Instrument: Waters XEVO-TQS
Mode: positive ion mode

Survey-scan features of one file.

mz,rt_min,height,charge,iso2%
143.832,0.50,4.7e6,-,-
279.074,0.81,4.7e6,-,-
177.114,0.97,5.0e6,-,-
215.901,1.02,4.5e6,-,-
142.871,1.23,4.6e6,-,-
186.587,1.23,4.5e6,-,-
149.976,1.23,4.4e6,-,-
279.138,1.23,4.3e6,-,-
166.105,1.34,4.7e6,-,-
226.270,1.39,4.9e6,-,-
368.297,1.39,4.7e6,-,-
140.631,1.39,4.6e6,-,-
361.449,1.44,6.5e6,-,-
367.977,1.44,5.1e6,-,-
368.105,1.44,4.9e6,-,-
217.117,1.44,4.6e6,-,-
142.295,1.44,4.6e6,-,-
215.965,1.44,4.6e6,-,-
360.233,1.50,2.4e7,-,-
360.041,1.50,2.2e7,-,-
332.967,1.50,2.1e7,-,-
359.977,1.50,2.1e7,-,-
360.425,1.50,2.0e7,-,-
360.297,1.50,2.0e7,-,-
332.647,1.50,1.6e7,-,-
303.908,1.50,1.1e7,-,-
360.617,1.50,8.7e6,-,-
361.065,1.50,7.9e6,-,-
361.321,1.50,7.6e6,-,-
361.129,1.50,7.2e6,-,-
361.513,1.50,5.4e6,-,-
368.169,1.50,5.1e6,-,-
361.577,1.50,4.7e6,-,-
176.602,1.50,4.6e6,-,-
332.071,1.55,7.6e7,-,-
332.199,1.55,7.5e7,-,-
332.007,1.55,7.2e7,-,-
332.391,1.55,6.4e7,-,-
331.879,1.55,6.2e7,-,-
331.815,1.55,5.6e7,-,-
332.455,1.55,5.0e7,-,-
331.751,1.55,4.5e7,-,-
360.105,1.55,2.3e7,-,-
359.913,1.55,2.1e7,-,-
332.903,1.55,2.0e7,-,-
333.031,1.55,2.0e7,-,-
333.095,1.55,1.9e7,-,-
333.351,1.55,1.8e7,-,-
359.785,1.55,1.5e7,-,-
333.479,1.55,1.5e7,-,-
333.543,1.55,1.1e7,-,-
361.385,1.55,7.6e6,-,-
333.607,1.55,6.7e6,-,-
307.173,1.55,6.5e6,-,-
215.773,1.55,4.7e6,-,-
346.152,1.55,4.4e6,-,-
332.135,1.60,7.7e7,-,-
332.263,1.60,7.5e7,-,-
332.327,1.60,7.2e7,-,-
331.943,1.60,6.9e7,-,-
332.519,1.60,3.7e7,-,-
331.687,1.60,3.2e7,-,-
360.169,1.60,2.5e7,-,-
332.583,1.60,2.3e7,-,-
333.159,1.60,2.2e7,-,-
360.361,1.60,2.1e7,-,-
333.287,1.60,2.0e7,-,-
359.849,1.60,2.0e7,-,-
333.223,1.60,2.0e7,-,-
332.839,1.60,1.8e7,-,-
332.775,1.60,1.8e7,-,-
332.711,1.60,1.5e7,-,-
359.721,1.60,1.5e7,-,-
360.553,1.60,1.2e7,-,-
304.292,1.60,1.2e7,-,-
304.356,1.60,1.1e7,-,-
304.420,1.60,1.0e7,-,-
303.780,1.60,8.8e6,-,-
361.001,1.60,8.2e6,-,-
360.937,1.60,7.9e6,-,-
360.873,1.60,7.9e6,-,-
303.716,1.60,7.6e6,-,-
305.124,1.60,7.4e6,-,-
360.745,1.60,6.7e6,-,-
305.060,1.60,6.6e6,-,-
360.681,1.60,6.3e6,-,-
304.740,1.60,6.2e6,-,-
304.868,1.60,6.2e6,-,-
304.676,1.60,6.1e6,-,-
305.188,1.60,5.8e6,-,-
333.671,1.60,5.6e6,-,-
165.785,1.60,5.2e6,-,-
333.991,1.60,5.0e6,-,-
216.029,1.60,4.8e6,-,-
156.697,1.60,4.8e6,-,-
421.806,1.60,4.7e6,-,-
333.415,1.66,1.7e7,-,-
360.489,1.66,1.5e7,-,-
304.100,1.66,1.3e7,-,-
331.623,1.66,1.3e7,-,-
361.193,1.66,8.3e6,-,-
361.257,1.66,7.9e6,-,-
304.484,1.66,7.8e6,-,-
359.657,1.66,6.3e6,-,-
157.017,1.66,6.3e6,-,-
173.018,1.66,6.1e6,-,-
58.577,1.66,5.7e6,-,-
156.761,1.66,5.4e6,-,-
233.247,1.66,5.4e6,-,-
156.569,1.66,5.2e6,-,-
305.316,1.66,5.1e6,-,-
334.055,1.66,5.0e6,-,-
172.762,1.66,5.0e6,-,-
333.799,1.66,5.0e6,-,-
166.041,1.66,4.8e6,-,-
155.928,1.66,4.7e6,-,-
156.633,1.66,4.7e6,-,-
172.698,1.66,4.6e6,-,-
172.954,1.66,4.4e6,-,-
303.972,1.71,1.3e7,-,-
304.164,1.71,1.2e7,-,-
304.036,1.71,1.2e7,-,-
303.844,1.71,9.6e6,-,-
232.927,1.71,8.4e6,-,-
304.932,1.71,8.3e6,-,-
360.809,1.71,7.4e6,-,-
304.804,1.71,6.5e6,-,-
306.661,1.71,6.4e6,-,-
156.889,1.71,5.9e6,-,-
232.607,1.71,5.7e6,-,-
232.543,1.71,5.7e6,-,-
307.237,1.71,5.6e6,-,-
305.252,1.71,5.4e6,-,-
306.469,1.71,5.3e6,-,-
333.927,1.71,5.2e6,-,-
157.145,1.71,5.1e6,-,-
157.081,1.71,5.0e6,-,-
97.620,1.71,4.9e6,-,-
304.612,1.71,4.9e6,-,-
216.157,1.71,4.3e6,-,-
304.228,1.76,1.1e7,-,-
304.996,1.76,7.3e6,-,-
304.548,1.76,6.8e6,-,-
232.799,1.76,6.6e6,-,-
306.533,1.76,5.7e6,-,-
421.934,1.76,5.2e6,-,-
421.678,1.76,5.2e6,-,-
156.953,1.76,4.7e6,-,-
156.825,1.81,5.1e6,-,-
421.742,2.02,4.6e6,-,-
179.098,2.39,1.1e7,-,-
178.970,2.55,1.3e7,-,-
178.842,2.55,1.2e7,-,-
179.162,2.55,1.2e7,-,-
178.650,2.55,1.1e7,-,-
178.522,2.55,6.4e6,-,-
179.226,2.60,9.6e6,-,-
161.945,2.60,5.6e6,-,-
161.753,2.60,5.1e6,-,-
117.525,2.66,1.6e7,-,-
118.998,2.66,5.2e6,-,-
161.881,2.66,4.9e6,-,-
117.653,2.71,4.0e7,-,-
118.357,2.71,2.2e7,-,-
178.714,2.71,1.1e7,-,-
118.421,2.71,8.2e6,-,-
162.009,2.71,6.6e6,-,-
119.062,2.71,5.3e6,-,-
119.190,2.71,5.0e6,-,-
119.254,2.71,4.9e6,-,-
118.870,2.71,4.7e6,-,-
117.973,2.76,6.7e7,-,-
117.909,2.76,6.6e7,-,-
118.037,2.76,6.3e7,-,-
117.845,2.76,6.2e7,-,-
118.165,2.76,6.2e7,-,-
118.229,2.76,6.1e7,-,-
117.781,2.76,6.0e7,-,-
117.717,2.76,5.1e7,-,-
118.293,2.76,4.3e7,-,-
117.589,2.76,2.9e7,-,-
178.906,2.76,1.2e7,-,-
179.034,2.76,1.1e7,-,-
178.778,2.76,1.1e7,-,-
179.290,2.76,5.0e6,-,-
118.934,2.76,4.9e6,-,-
163.993,2.76,4.8e6,-,-
161.689,2.76,4.6e6,-,-
161.561,2.76,4.5e6,-,-
161.625,2.76,4.5e6,-,-
162.137,2.76,4.5e6,-,-
118.101,2.82,6.0e7,-,-
178.586,2.82,1.0e7,-,-
164.825,2.82,5.5e6,-,-
119.126,2.82,4.4e6,-,-
128.726,2.92,6.2e6,-,-
164.953,2.92,5.6e6,-,-
124.118,2.92,4.6e6,-,-
263.137,2.92,4.5e6,-,-
199.964,2.97,2.2e7,-,-
199.900,2.97,2.0e7,-,-
199.836,2.97,2.0e7,-,-
200.028,2.97,2.0e7,-,-
200.156,2.97,1.9e7,-,-
199.772,2.97,1.9e7,-,-
200.092,2.97,1.8e7,-,-
199.708,2.97,1.8e7,-,-
199.644,2.97,1.7e7,-,-
199.580,2.97,1.5e7,-,-
198.620,2.97,1.5e7,-,-
200.220,2.97,1.3e7,-,-
198.556,2.97,1.2e7,-,-
262.881,2.97,9.7e6,-,-
262.817,2.97,8.9e6,-,-
200.988,2.97,8.1e6,-,-
157.593,2.97,7.8e6,-,-
201.052,2.97,7.6e6,-,-
199.452,2.97,7.3e6,-,-
200.668,2.97,7.0e6,-,-
263.073,2.97,6.9e6,-,-
262.753,2.97,6.9e6,-,-
200.732,2.97,6.8e6,-,-
262.689,2.97,6.7e6,-,-
164.889,2.97,6.6e6,-,-
262.497,2.97,6.6e6,-,-
201.116,2.97,6.6e6,-,-
160.025,2.97,6.2e6,-,-
262.561,2.97,6.0e6,-,-
263.009,2.97,5.8e6,-,-
200.604,2.97,5.7e6,-,-
262.945,2.97,5.5e6,-,-
183.771,2.97,5.5e6,-,-
159.961,2.97,4.7e6,-,-
165.209,2.97,4.7e6,-,-
262.625,2.97,4.4e6,-,-
198.748,3.03,1.5e7,-,-
199.516,3.03,1.4e7,-,-
200.924,3.03,8.1e6,-,-
200.796,3.03,7.8e6,-,-
200.284,3.03,7.7e6,-,-
200.860,3.03,7.3e6,-,-
165.081,3.03,7.0e6,-,-
157.465,3.03,6.5e6,-,-
157.529,3.03,6.3e6,-,-
198.428,3.03,6.3e6,-,-
128.790,3.03,6.1e6,-,-
129.110,3.03,5.8e6,-,-
201.180,3.03,5.6e6,-,-
165.017,3.03,5.5e6,-,-
164.761,3.03,5.2e6,-,-
141.655,3.03,4.9e6,-,-
344.424,3.03,4.8e6,-,-
183.835,3.03,4.7e6,-,-
159.705,3.03,4.6e6,-,-
183.899,3.03,4.6e6,-,-
174.682,3.03,4.6e6,-,-
160.153,3.03,4.5e6,-,-
141.911,3.03,4.5e6,-,-
174.874,3.03,4.4e6,-,-
164.569,3.03,4.4e6,-,-
184.027,3.03,4.4e6,-,-
174.810,3.03,4.4e6,-,-
164.633,3.03,4.3e6,-,-
129.046,3.08,6.0e6,-,-
128.918,3.08,5.6e6,-,-
128.854,3.08,5.4e6,-,-
128.982,3.08,5.2e6,-,-
198.940,5.77,5.3e6,-,-
161.625,5.77,4.5e6,-,-
139.543,5.82,2.9e7,-,-
140.183,5.82,2.7e7,-,-
180.506,5.82,9.0e6,-,-
140.311,5.82,8.9e6,-,-
158.041,5.82,8.0e6,-,-
158.105,5.82,6.1e6,-,-
157.977,5.82,6.0e6,-,-
138.967,5.82,5.0e6,-,-
199.644,5.82,4.7e6,-,-
138.583,5.82,4.7e6,-,-
200.092,5.82,4.6e6,-,-
139.095,5.82,4.4e6,-,-
139.671,5.87,3.4e7,-,-
140.119,5.87,3.4e7,-,-
139.479,5.87,2.0e7,-,-
180.890,5.87,2.0e7,-,-
180.954,5.87,1.8e7,-,-
180.698,5.87,1.6e7,-,-
181.146,5.87,1.5e7,-,-
180.634,5.87,1.5e7,-,-
180.570,5.87,1.2e7,-,-
157.913,5.87,6.7e6,-,-
157.785,5.87,6.5e6,-,-
157.721,5.87,6.2e6,-,-
158.169,5.87,6.0e6,-,-
139.031,5.87,5.6e6,-,-
297.956,5.87,5.5e6,-,-
297.892,5.87,5.3e6,-,-
157.529,5.87,5.1e6,-,-
297.828,5.87,4.7e6,-,-
298.084,5.87,4.4e6,-,-
138.775,5.87,4.4e6,-,-
180.442,5.87,4.3e6,-,-
139.799,5.93,4.0e7,-,-
140.055,5.93,3.9e7,-,-
139.863,5.93,3.9e7,-,-
139.735,5.93,3.5e7,-,-
139.607,5.93,3.1e7,-,-
181.082,5.93,1.7e7,-,-
180.826,5.93,1.7e7,-,-
180.762,5.93,1.7e7,-,-
181.018,5.93,1.6e7,-,-
140.247,5.93,1.5e7,-,-
181.211,5.93,1.4e7,-,-
181.275,5.93,9.2e6,-,-
157.593,5.93,6.7e6,-,-
157.849,5.93,6.7e6,-,-
199.900,5.93,6.2e6,-,-
297.700,5.93,5.9e6,-,-
157.657,5.93,5.6e6,-,-
138.903,5.93,5.3e6,-,-
200.028,5.93,5.3e6,-,-
97.748,5.93,5.1e6,-,-
138.839,5.93,5.1e6,-,-
199.836,5.93,4.9e6,-,-
199.964,5.93,4.6e6,-,-
297.764,5.93,4.6e6,-,-
139.991,5.98,4.0e7,-,-
139.927,5.98,4.0e7,-,-
139.415,5.98,7.7e6,-,-
97.876,5.98,5.9e6,-,-
298.020,5.98,5.3e6,-,-
97.940,5.98,5.0e6,-,-
199.708,5.98,5.0e6,-,-
98.068,5.98,4.9e6,-,-
97.812,5.98,4.8e6,-,-
98.004,5.98,4.7e6,-,-
199.772,5.98,4.6e6,-,-
98.132,6.03,4.6e6,-,-
358.505,14.94,6.2e6,-,-
358.569,14.94,5.0e6,-,-
359.017,14.94,4.9e6,-,-
358.825,14.94,4.8e6,-,-
358.953,14.94,4.5e6,-,-
304.804,15.15,3.4e7,-,-
346.024,15.15,1.1e7,-,-
348.072,15.15,9.1e6,-,-
346.280,15.15,8.8e6,-,-
345.960,15.15,8.5e6,-,-
346.408,15.15,7.1e6,-,-
303.972,15.21,1.3e8,-,-
304.036,15.21,1.3e8,-,-
304.100,15.21,1.3e8,-,-
304.164,15.21,1.3e8,-,-
304.228,15.21,1.3e8,-,-
304.292,15.21,1.3e8,-,-
304.356,15.21,1.3e8,-,-
332.455,15.21,1.3e8,-,-
331.815,15.21,1.3e8,-,-
332.391,15.21,1.3e8,-,-
332.327,15.21,1.3e8,-,-
332.263,15.21,1.3e8,-,-
332.199,15.21,1.3e8,-,-
332.135,15.21,1.3e8,-,-
332.071,15.21,1.3e8,-,-
332.007,15.21,1.3e8,-,-
331.943,15.21,1.3e8,-,-
303.908,15.21,1.3e8,-,-
331.879,15.21,1.3e8,-,-
331.751,15.21,1.3e8,-,-
303.844,15.21,1.3e8,-,-
331.687,15.21,1.2e8,-,-
303.780,15.21,1.2e8,-,-
332.583,15.21,1.1e8,-,-
333.223,15.21,9.5e7,-,-
333.159,15.21,9.5e7,-,-
333.287,15.21,9.1e7,-,-
332.967,15.21,8.4e7,-,-
333.031,15.21,8.3e7,-,-
332.903,15.21,8.3e7,-,-
333.351,15.21,8.1e7,-,-
333.415,15.21,7.6e7,-,-
332.839,15.21,7.1e7,-,-
332.711,15.21,6.6e7,-,-
332.647,15.21,6.5e7,-,-
332.775,15.21,6.3e7,-,-
304.548,15.21,5.8e7,-,-
333.479,15.21,5.4e7,-,-
305.124,15.21,4.9e7,-,-
333.543,15.21,4.2e7,-,-
333.607,15.21,1.8e7,-,-
360.681,15.21,1.7e7,-,-
334.311,15.21,1.4e7,-,-
334.247,15.21,1.3e7,-,-
334.183,15.21,1.2e7,-,-
333.671,15.21,1.2e7,-,-
334.375,15.21,1.1e7,-,-
334.119,15.21,1.1e7,-,-
117.973,15.21,1.1e7,-,-
333.799,15.21,9.6e6,-,-
333.735,15.21,9.5e6,-,-
